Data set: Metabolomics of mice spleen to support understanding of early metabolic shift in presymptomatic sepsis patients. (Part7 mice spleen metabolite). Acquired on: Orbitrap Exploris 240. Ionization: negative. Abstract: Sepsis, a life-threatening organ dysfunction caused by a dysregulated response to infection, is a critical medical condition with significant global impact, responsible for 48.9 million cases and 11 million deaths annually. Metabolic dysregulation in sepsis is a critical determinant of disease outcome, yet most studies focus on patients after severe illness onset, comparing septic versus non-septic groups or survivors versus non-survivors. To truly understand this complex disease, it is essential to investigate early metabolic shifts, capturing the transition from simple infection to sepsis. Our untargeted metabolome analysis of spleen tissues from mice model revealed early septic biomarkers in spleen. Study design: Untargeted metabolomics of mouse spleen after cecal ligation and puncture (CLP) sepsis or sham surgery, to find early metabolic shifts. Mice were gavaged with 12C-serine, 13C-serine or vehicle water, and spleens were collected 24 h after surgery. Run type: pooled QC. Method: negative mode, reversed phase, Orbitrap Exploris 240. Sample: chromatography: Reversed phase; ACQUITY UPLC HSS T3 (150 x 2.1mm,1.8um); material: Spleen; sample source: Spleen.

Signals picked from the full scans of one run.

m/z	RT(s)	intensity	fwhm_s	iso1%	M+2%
102.933	650	6.7e4	10	-	-
223.902	653	1.1e5	7	-	-
219.951	654	1.3e5	15	-	-
102.934	656	7.0e4	6	-	-
83.931	656	6.0e4	4	-	-
223.901	658	1.0e5	13	-	-
241.914	666	7.3e4	3	-	-
147.947	666	6.4e4	7	-	-
223.901	670	1.2e5	13	-	-
102.934	670	8.3e4	6	-	-
175.961	670	6.2e4	12	-	-
102.934	676	7.5e4	9	-	-
223.901	681	1.2e5	15	-	-
219.951	681	1.2e5	17	-	-
102.933	685	7.0e4	7	-	-
175.962	687	7.9e4	12	-	-
223.901	687	1.2e5	16	-	-
102.934	690	8.9e4	10	-	-
219.951	698	1.4e5	27	-	-
102.934	700	6.7e4	7	-	-
462.878	705	8.5e4	16	-	-
680.058	706	1.1e5	5	54	-
670.029	706	5.8e4	5	-	-
102.934	706	7.9e4	5	-	-
102.933	710	7.0e4	5	-	-
219.951	712	1.3e5	3	-	-
223.902	712	1.3e5	13	-	-
102.934	713	8.0e4	4	-	-
219.951	716	1.3e5	4	-	-
241.914	716	7.1e4	3	-	-
175.962	716	6.7e4	19	-	-
200.859	716	6.6e4	5	-	-
223.901	717	1.2e5	7	-	-
219.950	719	1.0e5	7	-	-
223.902	720	1.2e5	8	-	-
102.934	721	7.8e4	6	-	-
223.901	727	9.9e4	3	-	-
219.951	732	1.4e5	12	-	-
223.901	732	1.3e5	3	-	-
219.951	735	1.1e5	3	-	-
219.951	737	1.2e5	5	-	-
223.902	738	1.4e5	20	-	-
102.933	739	7.3e4	3	-	-
219.951	744	1.3e5	4	-	-
175.962	745	5.9e4	17	-	-
219.951	746	1.2e5	8	-	-
200.859	746	8.5e4	3	-	-
102.949	751	4.2e5	33	-	-
529.802	751	3.0e5	3	-	-
527.808	751	6.7e4	3	-	-
102.934	752	8.8e4	12	-	-
102.934	754	7.9e4	6	-	-
223.901	754	1.2e5	5	-	-
462.878	759	8.2e4	44	-	-
102.949	762	3.5e5	3	-	-
223.901	763	1.3e5	14	-	-
191.932	763	5.9e4	39	-	-
219.951	765	1.3e5	31	-	-
175.962	765	7.4e4	31	-	-
200.859	767	6.9e4	14	-	-
83.931	767	6.5e4	6	-	-
147.947	767	5.8e4	7	-	-
223.901	771	1.2e5	4	-	-
233.890	773	5.7e4	71	-	-
223.901	778	1.3e5	10	-	-
219.951	781	1.1e5	8	-	-
464.164	781	1.0e5	8	28	-
454.135	781	9.8e4	8	-	-
456.131	781	8.2e4	6	-	-
474.192	781	8.0e4	13	-	-
102.934	785	8.2e4	13	-	-
98.939	786	1.0e5	15	-	-
219.951	788	1.3e5	21	-	-
462.878	794	7.9e4	22	-	-
206.855	796	5.7e4	8	-	-
99.926	796	2.1e5	3	-	-
200.859	796	7.9e4	3	-	-
127.942	796	6.7e4	27	-	-
174.926	796	6.2e4	28	-	-
480.811	797	6.7e4	9	-	-
102.934	798	8.7e4	5	-	-
223.902	800	1.4e5	22	-	-
102.934	803	8.1e4	6	-	-
123.902	806	2.6e5	318	-	-
223.901	806	1.5e5	11	-	-
462.878	806	6.0e4	5	-	-
219.951	811	1.2e5	14	-	-
102.934	811	7.9e4	6	-	-
747.692	813	5.7e4	14	-	-
102.934	819	6.7e4	6	-	-
210.867	821	5.9e4	22	-	-
102.934	823	7.2e4	5	-	-
102.949	825	4.1e5	81	-	-
241.914	826	5.7e4	17	-	-
462.878	827	7.6e4	15	-	-
102.934	828	7.6e4	8	-	-
219.951	830	1.5e5	20	-	-
462.878	832	7.7e4	14	-	-
102.934	837	8.0e4	9	-	-
223.902	838	1.5e5	28	-	-
102.933	843	7.2e4	4	-	-
200.859	846	1.0e5	3	-	-
223.901	847	1.5e5	18	-	-
219.951	847	1.2e5	10	-	-
102.933	848	7.9e4	6	-	-
199.887	848	5.9e4	50	-	-
102.949	852	3.8e5	20	-	-
102.934	855	8.2e4	9	-	-
223.901	860	1.1e5	7	-	-
223.902	862	1.3e5	7	-	-
575.125	864	6.4e4	14	-	-
473.191	864	6.3e4	13	-	-
464.164	865	2.1e5	13	23	31
474.193	866	3.2e5	13	29	-
383.190	866	1.9e5	5	-	-
183.856	866	1.0e5	3	-	-
456.132	866	9.7e4	11	-	-
712.459	866	6.1e4	9	-	-
440.156	866	5.9e4	11	-	-
425.170	867	2.3e5	7	39	-
460.213	867	1.6e5	13	26	-
454.135	867	1.5e5	15	-	-
450.184	867	1.3e5	13	-	-
402.163	867	1.3e5	5	35	33
134.895	867	1.2e5	5	-	-
470.198	867	7.7e4	13	-	-
446.103	867	7.6e4	11	-	-
633.166	867	5.9e4	10	-	-
503.156	868	6.9e4	15	-	-
445.239	868	6.1e4	16	-	-
487.170	868	5.9e4	16	-	-
444.106	869	6.3e4	17	-	-
223.902	873	1.3e5	7	-	-
115.921	877	2.4e5	3	-	-
99.926	877	2.2e5	4	-	-
145.923	877	1.4e5	5	-	-
200.859	877	1.2e5	3	-	-
219.951	877	1.7e5	34	-	-
102.933	877	8.0e4	5	-	-
223.902	879	1.4e5	20	-	-
102.934	882	7.6e4	5	-	-
102.933	893	7.8e4	7	-	-
